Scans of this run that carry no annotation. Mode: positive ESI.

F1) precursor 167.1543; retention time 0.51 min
strong (>30%): 84.960 167.154
medium (5-30%): 102.971 120.981 143.997
weak (<5%): 125.071 125.987 139.123

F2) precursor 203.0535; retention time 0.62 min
strong (>30%): 120.879 171.063 203.053
medium (5-30%): 80.948 82.945 86.097 161.940 179.916 179.951 197.926
weak (<5%): 84.960 116.071 133.975 185.092

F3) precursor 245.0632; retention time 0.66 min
strong (>30%): 80.948 124.898 245.064
medium (5-30%): 82.946 84.960 115.037 116.071 149.012 198.989 213.086 227.103
weak (<5%): 120.879 181.098 187.058

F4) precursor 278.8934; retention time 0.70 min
strong (>30%): 80.948 210.897
medium (5-30%): 82.946 84.960 111.044 124.897 149.024 182.902 191.071 219.064 221.045 228.908 261.077
weak (<5%): 166.989

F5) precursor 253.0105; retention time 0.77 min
strong (>30%): 99.987 115.964 117.998 136.008 188.968 206.979 211.984 229.995
medium (5-30%): 76.971 133.975 154.019 193.973 229.959 247.968

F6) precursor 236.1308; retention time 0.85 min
strong (>30%): 178.089
medium (5-30%): 120.048 138.058 160.079 236.127
weak (<5%): 96.996 104.071

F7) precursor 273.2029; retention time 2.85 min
strong (>30%): 100.113 228.179
medium (5-30%): 101.116 209.165 210.168 213.109 227.175
weak (<5%): 171.149

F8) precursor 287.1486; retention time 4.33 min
strong (>30%): 125.060 153.055 169.086 287.147
medium (5-30%): 79.055 81.071 97.065 107.050 111.044 113.060 165.091 211.097 229.105 269.137

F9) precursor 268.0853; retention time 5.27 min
strong (>30%): 227.059 245.069 263.080
medium (5-30%): 117.091 171.033 189.043 209.048

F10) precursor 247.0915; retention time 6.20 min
strong (>30%): 124.087 247.092
medium (5-30%): 133.101 179.107 229.122
weak (<5%): 109.065 113.060 131.085 148.086 151.112 161.096 173.132 187.076 229.083

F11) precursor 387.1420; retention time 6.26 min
strong (>30%): 287.007 352.107 370.118 387.144
medium (5-30%): 270.976 305.017 326.091 369.134
weak (<5%): 269.979 285.030 286.009

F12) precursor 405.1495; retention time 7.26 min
strong (>30%): 185.096 203.107
medium (5-30%): 159.080 267.174 277.102 387.216 405.149
weak (<5%): 157.101 161.096 191.029 215.107 215.128 285.185

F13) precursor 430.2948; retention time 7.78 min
strong (>30%): 319.242 337.253 412.285 430.293
medium (5-30%): 76.040 158.081 159.117 199.148 209.133 211.148 213.164 225.164 227.143 227.179

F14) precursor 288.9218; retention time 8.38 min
strong (>30%): 90.977 220.935
weak (<5%): 95.086 107.086 109.102 120.853 124.087 145.101 159.116 173.132 243.210

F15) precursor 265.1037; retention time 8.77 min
strong (>30%): 100.076
medium (5-30%): 224.125 233.130
weak (<5%): 107.086 109.101 215.120 242.136 247.169

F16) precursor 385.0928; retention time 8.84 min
strong (>30%): 385.093
medium (5-30%): 115.087 133.899 169.087

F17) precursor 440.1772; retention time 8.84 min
strong (>30%): 382.135
medium (5-30%): 268.978 285.009 324.093 364.125 440.176
weak (<5%): 89.060 101.060 133.086 239.148 266.999 303.020

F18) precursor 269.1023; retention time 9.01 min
strong (>30%): 245.066
medium (5-30%): 151.024 169.035 227.055 247.045
weak (<5%): 91.055

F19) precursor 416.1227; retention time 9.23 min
strong (>30%): 324.093
medium (5-30%): 91.058 205.122 250.074 284.026 308.061 359.028 398.113 416.123
weak (<5%): 161.096 266.015 282.047 324.986 342.995

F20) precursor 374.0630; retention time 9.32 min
strong (>30%): 98.985
medium (5-30%): 174.992 176.990 251.000 252.997 329.007
weak (<5%): 95.086

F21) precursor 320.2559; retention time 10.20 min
strong (>30%): 320.254
medium (5-30%): 81.070 83.086 151.097 184.889 279.177 285.185
weak (<5%): 95.086 97.102 114.903 147.118 160.121 274.226 302.219

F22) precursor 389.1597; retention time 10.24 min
strong (>30%): 247.045 323.076
medium (5-30%): 91.055 171.014 229.034 305.065
weak (<5%): 153.003 287.054 325.054

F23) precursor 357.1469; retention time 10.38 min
strong (>30%): 321.259 357.147
weak (<5%): 81.070 91.058 95.086 97.102 109.101 111.117 121.101 123.117 135.117 147.117 296.295 339.231

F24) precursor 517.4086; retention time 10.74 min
strong (>30%): 236.137 517.411
medium (5-30%): 193.131 457.378

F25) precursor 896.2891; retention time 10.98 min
strong (>30%): 299.062 359.028
medium (5-30%): 91.058 149.045 167.055 225.043 239.095 281.051 285.010 299.095 344.976 355.070 415.036 429.089

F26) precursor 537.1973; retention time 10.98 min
strong (>30%): 268.978 359.062 519.361
medium (5-30%): 91.055 283.030 285.011 286.988 345.010 361.041 501.353
weak (<5%): 288.970 304.999 312.165 529.416

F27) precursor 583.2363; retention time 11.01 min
strong (>30%): 305.033
medium (5-30%): 229.001 287.022 381.065
weak (<5%): 91.055 247.012 323.044 383.044

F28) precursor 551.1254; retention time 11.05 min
strong (>30%): 91.058 344.976 415.037
medium (5-30%): 433.048
weak (<5%): 93.037 114.074 169.068 326.965 367.993 399.005

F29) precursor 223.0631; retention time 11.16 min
strong (>30%): 136.088 141.958 149.023 172.827 223.064

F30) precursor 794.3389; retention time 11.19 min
strong (>30%): 152.062 153.070 268.979 345.010 405.010 421.041 423.020 463.088
medium (5-30%): 167.086 288.969 363.020 387.058 439.052 441.031

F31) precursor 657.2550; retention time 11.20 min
strong (>30%): 268.979 361.041
medium (5-30%): 91.055 285.011 286.988 305.000 345.009 379.051 385.078 437.073
weak (<5%): 270.959 295.227 309.243 343.026

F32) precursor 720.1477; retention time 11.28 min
strong (>30%): 91.058 167.056 460.951 478.961 549.023
medium (5-30%): 149.045 169.068 171.048 245.066 344.977
weak (<5%): 75.027 93.037 225.043 567.033

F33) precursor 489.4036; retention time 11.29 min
strong (>30%): 91.058 418.995 489.404
medium (5-30%): 76.981 93.071 149.045 167.056 210.185 227.212 400.986 402.967 419.994 457.380
weak (<5%): 419.046

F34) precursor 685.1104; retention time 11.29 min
strong (>30%): 91.058 167.056 187.112 460.952 478.962 549.023
medium (5-30%): 149.045
weak (<5%): 93.037 114.074 169.067 225.044 269.189 424.328 479.029

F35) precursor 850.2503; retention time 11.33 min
strong (>30%): 91.058 285.009 299.062 355.070 359.028
medium (5-30%): 149.045 167.055 223.064 225.043 268.978 303.020 371.101 373.080 429.089

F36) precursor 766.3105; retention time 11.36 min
strong (>30%): 91.058 93.037 169.068 417.049 459.096 511.091
medium (5-30%): 75.027 167.089 247.079 268.978 285.010 345.010 359.028 435.059

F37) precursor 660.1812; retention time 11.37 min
strong (>30%): 418.995
medium (5-30%): 91.058 149.045 167.055 171.047 400.984 402.964 489.056
weak (<5%): 169.068 243.087 344.976 478.997 625.145

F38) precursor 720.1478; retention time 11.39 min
strong (>30%): 91.058 359.028
medium (5-30%): 149.045 167.056 169.068 225.043 225.076 243.087 341.018 342.997 419.029 460.951 507.099 549.022

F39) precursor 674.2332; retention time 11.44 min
strong (>30%): 299.062
medium (5-30%): 91.058 149.045 167.055 225.043 239.095 281.051 344.976 359.027 415.037 503.107
weak (<5%): 243.086 283.030 299.092

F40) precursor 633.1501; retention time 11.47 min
strong (>30%): 633.151
medium (5-30%): 91.058 287.008 302.060 357.069 358.068 359.068
weak (<5%): 224.065 249.178 286.008 328.953 360.070 362.027 476.580

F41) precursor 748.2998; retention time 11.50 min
strong (>30%): 91.058 93.037 167.088 169.068 345.010 417.049 459.096 511.091
medium (5-30%): 75.027 167.055 229.068 247.079 285.009 435.060

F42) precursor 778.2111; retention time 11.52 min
strong (>30%): 91.058 223.064 225.043 285.010 299.062 355.070 359.028 429.088
medium (5-30%): 167.055 227.023 268.978 281.051 371.101 373.078

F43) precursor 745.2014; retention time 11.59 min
strong (>30%): 418.995
medium (5-30%): 91.058 167.055 169.068 171.047 225.076 243.086 245.066 400.984 402.964 404.943 478.995 567.066
weak (<5%): 195.083

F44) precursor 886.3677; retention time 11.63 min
strong (>30%): 153.070 169.068 229.068 344.974 421.007 495.059 537.108
medium (5-30%): 167.054 227.088 247.079 305.033 345.011 419.029 443.065

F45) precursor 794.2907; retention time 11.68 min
strong (>30%): 91.058 225.076 243.087 299.062 344.976 415.037
medium (5-30%): 149.045 167.055 225.043 245.066 299.095 359.026 359.062 534.971

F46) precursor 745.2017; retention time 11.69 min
strong (>30%): 418.995
medium (5-30%): 91.058 167.056 169.068 243.087 245.066 400.985 402.964 404.943 478.995
weak (<5%): 149.045 225.076 227.056 567.064

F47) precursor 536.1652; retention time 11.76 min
strong (>30%): 299.062
medium (5-30%): 91.058 149.045 167.055 239.095 281.051 283.030 344.976 359.028 415.037
weak (<5%): 221.084 223.063 225.043 503.107

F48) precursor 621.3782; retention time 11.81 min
strong (>30%): 561.321
medium (5-30%): 435.180 491.244 505.331 547.304
weak (<5%): 120.869 199.801 224.163 233.155 379.116 589.351

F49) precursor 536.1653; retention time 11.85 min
strong (>30%): 299.062
medium (5-30%): 91.058 149.045 167.056 225.042 239.095 281.051 283.031 344.976 359.029 415.037
weak (<5%): 221.085 223.063 503.107

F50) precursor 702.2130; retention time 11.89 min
strong (>30%): 91.058 223.064 225.043 285.010 299.062 355.070 359.028
medium (5-30%): 149.045 167.055 268.978 303.020 371.101 373.081 429.089

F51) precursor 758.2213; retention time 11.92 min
strong (>30%): 91.058 167.055 299.062 359.028
medium (5-30%): 149.045 221.083 225.043 239.095 281.051 285.010 344.976 355.070 415.036 429.087

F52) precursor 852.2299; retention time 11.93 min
strong (>30%): 91.058 223.064 225.043 285.010 299.062 355.070 359.029 429.088
medium (5-30%): 167.055 227.023 268.978 281.051 371.101 373.081

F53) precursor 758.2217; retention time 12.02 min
strong (>30%): 91.058 167.055 299.062 359.028
medium (5-30%): 149.045 221.084 225.043 239.095 281.051 285.010 344.976 355.070 415.036 429.089

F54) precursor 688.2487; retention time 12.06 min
strong (>30%): 299.062
medium (5-30%): 91.058 149.045 167.055 239.095 281.051 283.030 344.976 359.027 415.037 503.107
weak (<5%): 225.043 243.087 299.092

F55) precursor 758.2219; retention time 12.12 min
strong (>30%): 91.058 167.056 299.062 359.029
medium (5-30%): 149.045 221.084 225.043 239.095 281.051 285.010 344.977 355.070 415.036 429.088

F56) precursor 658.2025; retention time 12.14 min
strong (>30%): 225.076 243.087 299.062 344.976 415.037
medium (5-30%): 91.058 149.045 167.055 169.068 245.066 359.022 359.067 386.181 623.163

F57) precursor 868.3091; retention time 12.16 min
strong (>30%): 91.058 169.068 225.076 229.068 243.087 245.066 285.010 299.062 299.095 355.070 418.993 433.081 495.061
medium (5-30%): 167.055

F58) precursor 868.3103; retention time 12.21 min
strong (>30%): 91.058 225.076 243.087 285.011 299.062 299.096 355.070 418.993 433.081
medium (5-30%): 167.055 169.068 225.043 245.066 268.979

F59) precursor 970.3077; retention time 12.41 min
strong (>30%): 91.058 299.062 299.095 355.070
medium (5-30%): 149.045 167.055 221.084 225.043 239.095 281.051 285.010 344.976 359.028 373.077

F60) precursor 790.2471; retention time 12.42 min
strong (>30%): 91.058 237.079 285.010 299.062 355.070 359.028
medium (5-30%): 149.045 167.055 223.063 225.042 268.978 371.101 373.081 429.087

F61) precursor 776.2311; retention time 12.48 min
strong (>30%): 91.058 285.009 299.062 355.070 359.028
medium (5-30%): 149.045 167.055 223.064 225.043 268.978 281.051 371.101 373.080 429.089

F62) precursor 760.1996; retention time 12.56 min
strong (>30%): 91.058 223.064 225.044 285.009 299.062 355.070 371.100
medium (5-30%): 167.055 227.023 268.979 281.052 359.027 373.081 429.092

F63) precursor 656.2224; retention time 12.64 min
strong (>30%): 299.062
medium (5-30%): 91.058 149.045 167.055 239.095 281.051 283.030 344.976 359.027 415.037 503.107
weak (<5%): 221.084 225.043 299.091

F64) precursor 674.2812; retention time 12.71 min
strong (>30%): 268.978 361.041 385.077
medium (5-30%): 91.055 270.959 285.009 286.989 304.999 343.030 345.011 437.071 633.349
weak (<5%): 269.006 379.051

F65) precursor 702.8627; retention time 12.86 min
strong (>30%): 90.977 158.964 226.951
medium (5-30%): 362.926 430.913
weak (<5%): 294.938 295.227 382.229

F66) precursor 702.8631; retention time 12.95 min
strong (>30%): 90.977 158.964 226.951
medium (5-30%): 362.926 377.266
weak (<5%): 294.939

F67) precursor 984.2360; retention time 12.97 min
strong (>30%): 91.058 149.045 167.056 285.010 299.061 344.976 355.069 359.029 418.994
medium (5-30%): 223.063 225.043 239.094 415.037 475.003

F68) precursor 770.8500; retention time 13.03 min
strong (>30%): 90.977 158.964 226.951
medium (5-30%): 362.925 430.916
weak (<5%): 294.939

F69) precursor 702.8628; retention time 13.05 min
strong (>30%): 90.977 158.964 226.951
medium (5-30%): 362.926
weak (<5%): 294.939 430.914

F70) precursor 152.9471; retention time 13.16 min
strong (>30%): 89.002 98.008 111.969 117.960
medium (5-30%): 88.005 88.953 100.015 101.012 102.023 102.949 112.018 129.979 130.017 135.970

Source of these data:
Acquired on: Q Exactive
Method: C18 reverse phase, Q Exactive
Run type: blank
Dataset: DOM samples from Aruba 2019
Tags: dissolved organic matter
